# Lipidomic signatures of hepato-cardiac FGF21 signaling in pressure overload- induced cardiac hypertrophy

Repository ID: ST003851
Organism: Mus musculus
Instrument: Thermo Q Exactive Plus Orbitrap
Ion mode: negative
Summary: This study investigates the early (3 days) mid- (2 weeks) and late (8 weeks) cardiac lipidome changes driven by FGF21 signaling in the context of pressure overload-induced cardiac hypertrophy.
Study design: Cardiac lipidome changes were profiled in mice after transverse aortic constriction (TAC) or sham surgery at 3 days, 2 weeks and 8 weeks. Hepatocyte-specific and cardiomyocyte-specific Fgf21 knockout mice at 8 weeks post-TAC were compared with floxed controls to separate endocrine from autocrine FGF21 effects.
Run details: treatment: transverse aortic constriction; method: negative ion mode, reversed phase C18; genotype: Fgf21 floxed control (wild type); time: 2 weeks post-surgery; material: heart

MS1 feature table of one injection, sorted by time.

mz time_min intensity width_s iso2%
301.9558 1.05 9.6e4 12 -
177.9020 1.05 9.1e4 37 -
388.2535 1.05 8.3e4 6 -
632.3189 1.05 8.2e4 6 -
694.2893 1.05 7.1e4 6 -
526.3153 1.06 3.5e5 6 -
422.3283 1.06 3.4e5 7 -
162.8922 1.06 1.6e5 48 -
488.3048 1.06 1.0e5 5 -
256.9552 1.06 8.1e4 47 -
509.2886 1.06 6.9e4 7 -
485.3276 1.07 1.9e5 6 -
358.8484 1.07 6.4e4 21 -
468.3333 1.08 3.0e5 7 -
514.3202 1.09 1.1e5 7 -
249.1496 1.09 1.0e5 7 -
401.8812 1.11 2.1e5 9 -
202.8583 1.11 6.6e4 7 -
250.1448 1.12 9.5e4 7 -
527.2980 1.12 7.5e4 9 -
260.8991 1.13 1.2e5 8 -
552.3315 1.13 1.2e5 7 -
417.8765 1.13 8.2e4 7 -
242.9056 1.13 8.1e4 7 -
456.8337 1.15 6.5e4 24 -
502.2946 1.17 7.0e4 6 -
480.3000 1.23 2.7e5 4 -
241.0102 1.23 1.5e5 14 -
314.8609 1.23 1.1e5 13 -
519.0268 1.23 1.1e5 9 -
460.2840 1.23 9.8e4 6 -
205.0085 1.23 9.6e4 10 -
405.0175 1.23 9.6e4 12 -
959.6110 1.23 9.3e4 6 -
257.0050 1.23 9.2e4 8 -
616.3622 1.23 8.1e4 6 -
333.0185 1.23 7.7e4 14 -
421.0118 1.23 6.5e4 8 -
530.3025 1.24 2.8e5 6 -
321.2204 1.24 2.1e5 11 -
608.3186 1.24 1.7e5 8 -
557.3212 1.24 1.0e5 8 -
353.0248 1.24 9.7e4 12 -
368.9998 1.24 9.4e4 11 -
262.9950 1.24 9.3e4 11 -
186.9977 1.24 9.1e4 15 -
532.2996 1.24 7.9e4 6 -
379.0208 1.24 7.9e4 9 -
451.0392 1.24 7.6e4 9 -
433.0483 1.24 7.5e4 5 -
308.9982 1.24 7.3e4 12 -
483.0455 1.24 7.0e4 12 -
252.9905 1.24 6.9e4 12 -
583.0396 1.24 6.6e4 13 -
276.9915 1.24 6.6e4 15 -
435.0077 1.24 6.5e4 6 -
336.9934 1.24 6.4e4 13 -
218.9879 1.26 1.3e5 18 -
624.3524 1.26 1.2e5 10 -
341.0043 1.26 1.2e5 11 -
162.9975 1.26 1.1e5 9 -
197.0022 1.26 1.0e5 14 -
188.0918 1.26 9.3e4 10 -
337.0299 1.26 9.3e4 9 -
204.9885 1.26 8.9e4 10 -
222.8837 1.26 8.7e4 7 -
1138.5878 1.26 8.7e4 5 -
463.0228 1.26 8.6e4 10 -
1185.5941 1.26 8.5e4 4 -
353.0048 1.26 7.4e4 21 -
429.0368 1.26 7.2e4 14 -
419.0330 1.26 7.0e4 10 -
529.0310 1.26 6.8e4 33 -
597.0561 1.26 6.7e4 12 -
539.0350 1.26 6.7e4 11 -
243.0073 1.26 6.7e4 11 -
555.0079 1.26 6.7e4 7 -
239.0143 1.26 6.7e4 11 -
401.0426 1.26 6.6e4 8 -
615.0462 1.26 6.3e4 12 -
170.9863 1.27 2.0e5 14 -
245.0041 1.27 1.0e5 9 -
273.0169 1.27 1.0e5 13 -
229.0089 1.27 9.9e4 12 -
305.0232 1.27 9.7e4 12 -
539.9192 1.27 9.0e4 6 -
371.0153 1.27 8.4e4 25 -
469.0296 1.27 8.1e4 13 -
435.0276 1.27 7.9e4 6 -
391.8408 1.27 7.4e4 11 -
423.0082 1.27 7.4e4 13 -
217.0086 1.27 7.1e4 12 -
289.0118 1.27 7.0e4 25 -
493.0132 1.27 6.9e4 14 -
525.0563 1.27 6.8e4 6 -
511.0400 1.27 6.7e4 12 -
427.0212 1.27 6.6e4 18 -
559.0218 1.27 6.6e4 9 -
670.2892 1.28 1.6e5 9 -
643.2540 1.28 1.4e5 7 -
291.0074 1.28 1.2e5 13 -
152.9956 1.28 1.1e5 14 -
212.9973 1.28 1.1e5 8 -
400.3438 1.28 1.0e5 6 -
415.0215 1.28 1.0e5 11 -
939.6664 1.28 8.4e4 3 -
154.9912 1.28 8.3e4 15 -
369.0364 1.28 8.1e4 9 -
528.3104 1.28 7.0e4 4 -
581.0442 1.28 7.0e4 7 -
195.0065 1.28 6.7e4 12 -
303.0076 1.28 6.6e4 14 -
581.0247 1.28 6.5e4 9 -
535.0221 1.28 6.4e4 13 -
480.3001 1.29 3.1e5 5 -
188.9971 1.29 1.9e5 32 -
792.1833 1.29 1.5e5 9 -
176.9969 1.29 1.5e5 8 -
791.1854 1.29 1.3e5 8 -
471.3484 1.29 1.1e5 5 -
387.0270 1.29 1.1e5 12 -
488.3597 1.29 9.4e4 7 -
497.0249 1.29 8.6e4 11 -
223.0192 1.29 8.5e4 9 -
465.0180 1.29 8.4e4 10 -
501.0368 1.29 7.8e4 10 -
533.0430 1.29 7.8e4 13 -
551.0334 1.29 7.7e4 11 -
593.0437 1.29 7.6e4 11 -
187.9772 1.29 7.5e4 8 -
248.9991 1.29 7.5e4 11 -
515.0151 1.29 7.3e4 14 -
625.0498 1.29 6.8e4 14 -
313.0121 1.29 6.6e4 14 -
472.3514 1.29 6.6e4 5 -
244.9851 1.29 6.5e4 14 -
567.0287 1.29 6.4e4 13 -
1061.6802 1.29 2.3e5 7 27
264.1606 1.29 1.6e5 6 -
392.8386 1.29 1.5e5 9 -
259.0009 1.29 1.5e5 10 -
209.0035 1.29 1.4e5 11 -
355.0202 1.29 1.3e5 10 -
222.9993 1.29 1.3e5 19 -
340.8599 1.29 1.3e5 13 -
594.2817 1.29 1.2e5 6 -
300.9919 1.29 1.1e5 73 -
164.9956 1.29 8.4e4 11 -
185.0021 1.29 7.5e4 13 -
298.8657 1.29 7.4e4 12 -
335.0139 1.29 7.2e4 8 -
482.3160 1.29 7.1e4 5 -
365.0248 1.29 6.9e4 13 -
453.0185 1.29 6.9e4 14 -
397.0109 1.29 6.8e4 3 -
180.9907 1.29 6.6e4 19 -
449.0068 1.29 6.6e4 8 -
284.9972 1.29 6.4e4 12 -
947.6112 1.30 1.3e5 5 -
601.2078 1.30 9.4e4 3 -
447.0275 1.30 8.4e4 10 -
437.0235 1.30 7.8e4 12 -
363.0095 1.30 7.6e4 26 -
230.9881 1.30 7.1e4 8 -
274.9960 1.30 6.9e4 26 -
270.8708 1.30 6.3e4 12 -
506.3254 1.31 1.4e5 7 -
323.0138 1.31 1.2e5 13 -
469.3326 1.31 1.2e5 6 -
715.2763 1.31 9.6e4 6 -
255.0260 1.31 7.4e4 11 -
266.9899 1.31 6.8e4 22 -
569.0245 1.31 6.7e4 6 -
199.8500 1.33 2.2e5 3 -
373.0109 1.33 1.2e5 12 -
492.3549 1.33 1.2e5 6 -
171.0063 1.33 8.6e4 11 -
579.0278 1.33 7.9e4 16 -
198.9409 1.33 6.7e4 11 -
381.0195 1.33 6.6e4 10 -
479.0340 1.33 6.5e4 15 -
351.0090 1.34 1.0e5 15 -
356.9994 1.34 8.4e4 19 -
281.2488 1.35 3.3e5 7 -
301.9559 1.36 8.9e4 6 -
216.8454 1.36 7.9e4 13 -
210.9160 1.36 6.3e4 6 -
287.9038 1.37 2.2e5 40 -
229.8612 1.37 1.3e5 30 -
471.3528 1.37 9.2e4 6 -
431.0162 1.37 7.2e4 5 -
245.0041 1.37 6.6e4 5 -
390.2691 1.39 1.8e5 7 -
584.3576 1.39 1.3e5 7 -
456.8330 1.39 7.4e4 26 -
592.3628 1.40 1.8e5 11 -
401.8812 1.41 2.0e5 25 -
450.3595 1.41 1.6e5 6 -
277.8749 1.41 8.7e4 13 -
524.3362 1.44 2.3e5 8 -
